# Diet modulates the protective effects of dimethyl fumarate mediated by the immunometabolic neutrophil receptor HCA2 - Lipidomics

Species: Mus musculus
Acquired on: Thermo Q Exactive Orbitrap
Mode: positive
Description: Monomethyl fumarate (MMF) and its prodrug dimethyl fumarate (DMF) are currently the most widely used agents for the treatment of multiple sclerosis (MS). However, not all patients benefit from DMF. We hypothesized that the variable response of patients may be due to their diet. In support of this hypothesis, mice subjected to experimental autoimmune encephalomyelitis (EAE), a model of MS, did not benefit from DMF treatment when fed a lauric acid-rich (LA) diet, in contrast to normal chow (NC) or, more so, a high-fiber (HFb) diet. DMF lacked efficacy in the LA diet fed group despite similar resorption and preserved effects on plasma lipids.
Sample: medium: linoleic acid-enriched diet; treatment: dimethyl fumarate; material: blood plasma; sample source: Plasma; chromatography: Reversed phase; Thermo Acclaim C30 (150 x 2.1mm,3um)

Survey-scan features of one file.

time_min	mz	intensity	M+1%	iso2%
1.78	681.151	2.5e5	-	-
1.78	988.629	2.4e5	-	-
1.78	943.593	2.3e5	-	-
1.80	462.256	6.8e6	21	5
1.80	676.195	2.6e6	27	44
1.80	674.198	2.0e6	34	-
1.80	403.183	5.8e5	-	-
1.80	877.555	5.7e5	58	-
1.80	621.404	4.8e5	-	-
1.80	484.300	4.7e5	-	-
1.80	650.420	4.3e5	-	-
1.80	712.172	3.4e5	-	-
1.80	388.303	3.2e5	-	-
1.80	853.324	3.2e5	-	-
1.80	680.189	3.0e5	-	-
1.80	861.540	2.6e5	-	-
1.80	789.501	2.6e5	-	-
1.80	606.729	2.5e5	-	-
1.80	367.243	2.3e5	-	-
1.80	720.010	2.3e5	-	-
1.83	878.562	6.8e5	93	-
1.83	694.781	2.6e5	-	-
1.83	944.603	2.4e5	-	-
1.83	394.292	2.4e5	-	-
1.87	540.363	5.1e5	-	-
1.87	848.369	4.5e5	36	58
1.87	922.588	4.0e5	98	-
1.87	665.431	3.5e5	-	-
1.87	679.771	3.4e5	-	-
1.87	709.122	3.1e5	65	-
1.87	703.315	2.9e5	-	-
1.89	370.292	2.7e6	23	-
1.89	466.289	9.1e5	25	-
1.89	900.576	6.2e5	-	-
1.89	834.536	6.1e5	-	-
1.89	636.079	3.3e5	97	-
1.89	791.011	2.7e5	-	-
1.89	337.232	2.4e5	-	-
1.93	351.190	1.3e6	20	-
1.93	534.315	3.6e5	45	-
1.96	335.216	2.0e6	16	-
1.96	768.197	8.4e5	28	68
1.96	766.199	4.4e5	43	-
1.96	413.284	4.1e5	29	-
1.96	813.025	3.8e5	56	-
1.96	680.440	2.9e5	-	-
1.96	621.070	2.7e5	-	-
1.99	439.274	2.2e6	-	-
2.07	478.318	2.5e5	41	-
2.09	737.304	2.3e5	-	-
2.12	305.245	5.0e5	-	-
2.12	716.375	3.1e5	-	-
2.14	536.331	5.0e5	-	-
2.14	588.302	4.3e5	37	-
2.14	903.562	3.1e5	-	-
2.17	455.270	8.1e6	35	4
2.17	372.309	6.9e6	24	3
2.17	566.321	2.6e6	-	-
2.17	580.277	7.1e5	35	-
2.17	514.289	6.3e5	-	-
2.17	560.331	6.0e5	35	-
2.17	505.230	4.7e5	-	-
2.17	665.097	4.1e5	-	-
2.17	860.201	3.4e5	-	-
2.17	924.564	3.1e5	-	-
2.17	722.956	2.6e5	-	-
2.17	524.310	2.5e5	-	-
2.17	862.198	2.5e5	-	-
2.21	542.321	1.0e7	31	6
2.21	394.329	1.9e6	29	-
2.21	564.303	1.8e6	30	-
2.21	755.469	5.3e5	-	-
2.21	925.826	3.7e5	-	-
2.21	793.497	2.3e5	-	-
2.23	739.493	1.7e6	47	-
2.23	556.277	1.5e6	30	44
2.23	492.307	1.4e6	41	-
2.23	766.479	4.1e5	-	-
2.23	722.705	3.8e5	-	-
2.23	847.524	3.1e5	-	-
2.27	506.262	6.7e6	30	-
2.27	431.215	5.8e6	22	-
2.27	540.303	4.9e6	27	-
2.27	481.230	1.7e6	25	-
2.27	860.040	5.5e5	-	-
2.27	800.499	4.7e5	-	-
2.27	832.520	3.2e5	-	-
2.27	447.188	2.2e5	-	-
2.31	957.587	8.3e6	57	17
2.31	935.606	7.7e6	42	-
2.31	450.295	7.0e6	21	-
2.31	1007.602	2.4e6	67	-
2.31	835.289	1.2e6	-	-
2.31	500.311	9.7e5	-	-
2.31	1206.792	6.6e5	-	-
2.31	858.276	5.6e5	-	-
2.31	839.520	4.8e5	-	-
2.31	722.453	4.5e5	-	-
2.31	689.685	4.2e5	-	-
2.31	857.556	4.0e5	-	-
2.31	958.846	3.9e5	-	-
2.35	983.602	5.8e6	60	-
2.35	398.324	4.6e6	19	-
2.35	1057.617	4.4e6	54	-
2.35	621.300	1.7e6	-	-
2.35	506.322	1.1e6	-	-
2.35	811.509	1.1e6	-	-
2.35	903.308	1.0e6	-	-
2.35	530.321	1.0e6	-	-
2.35	733.710	5.5e5	-	-
2.40	961.620	6.8e6	56	-
2.40	1011.634	6.6e6	48	-
2.40	606.292	5.8e6	32	-
2.40	1033.617	4.4e6	-	-
2.40	532.277	4.1e6	33	-
2.40	457.230	3.9e6	-	-
2.40	942.584	1.6e6	-	-
2.40	893.058	1.3e6	-	-
2.40	859.534	1.0e6	-	-
2.42	1035.633	1.2e7	62	-
2.42	1059.633	9.4e6	76	-
2.42	1135.664	8.7e6	54	-
2.42	1009.617	8.3e6	45	-
2.42	1133.648	7.0e6	73	-
2.42	476.311	6.4e6	30	-
2.42	1084.636	5.9e6	-	-
2.42	550.326	4.3e6	40	-
2.42	531.245	2.8e6	-	-
2.42	925.575	1.4e6	-	-
2.42	744.717	1.1e6	-	-
2.42	831.513	9.7e5	-	-
2.47	512.332	7.4e6	-	-
2.47	526.290	2.2e6	-	-
2.47	898.557	1.9e6	-	-
2.51	507.245	5.6e6	-	-
2.51	582.292	5.0e6	-	-
2.51	1101.623	3.6e6	-	-
2.51	361.271	1.3e6	-	-
2.57	1628.980	6.0e6	-	-
2.57	840.192	2.4e6	-	-
2.57	903.056	1.9e6	-	-
2.57	869.206	1.7e6	-	-
2.57	926.077	1.4e6	-	-
2.61	1604.979	6.7e6	99	100
2.61	903.815	2.8e6	-	-
2.67	502.290	7.8e6	18	-
2.67	1001.652	7.1e6	-	-
2.67	1558.996	6.0e6	-	-
2.67	1077.622	5.5e6	-	-
2.67	1021.620	3.9e6	87	-
2.67	898.893	2.3e6	-	-
2.67	1073.647	1.9e6	107	-
2.67	969.095	1.3e6	-	-
2.71	1580.977	1.0e7	103	70
2.71	913.568	2.8e6	63	-
2.71	869.541	2.7e6	-	-
2.75	483.245	1.2e7	23	-
2.75	558.292	6.5e6	-	-
2.75	478.290	6.3e6	-	-
2.75	1090.681	6.0e6	-	-
2.75	1027.665	4.4e6	-	-
2.75	532.336	3.7e6	-	-
2.80	1050.650	1.9e6	-	-
2.84	1037.646	1.2e7	-	-
2.84	789.497	3.6e6	60	-
2.84	778.240	3.6e6	-	-
2.84	789.246	3.2e6	85	-
2.84	822.515	3.1e6	-	-
2.84	844.528	1.4e6	-	-
2.89	1113.676	8.5e6	77	-
2.89	528.341	8.3e6	-	-
2.89	400.339	7.2e6	-	-
2.89	1137.678	4.6e6	71	-
2.89	745.470	4.4e6	63	-
2.89	734.214	4.2e6	73	-
2.89	756.227	4.2e6	53	-
2.89	723.206	4.0e6	63	-
2.89	673.768	4.0e6	77	-
2.89	703.453	3.2e6	-	-
2.89	688.442	3.2e6	64	-
2.89	811.259	3.2e6	67	-
2.89	800.001	2.9e6	104	-
2.89	979.621	2.9e6	127	-
2.89	1002.137	2.7e6	177	-
2.89	879.214	2.6e6	-	-
2.89	1609.001	2.2e6	-	-
2.89	788.995	2.0e6	-	-
2.89	890.891	2.0e6	-	-
2.89	834.533	1.8e6	-	-
2.89	1046.657	1.8e6	-	-
2.89	1001.957	1.8e6	69	-
2.89	1140.700	1.8e6	-	-
2.89	732.803	1.8e6	-	-
2.89	718.129	1.8e6	-	-
2.89	1024.150	1.8e6	-	-
2.89	679.935	1.7e6	-	-
2.89	908.564	1.6e6	-	-
2.89	805.503	1.3e6	-	-
2.89	833.271	1.3e6	-	-
2.94	1115.694	1.2e7	68	-
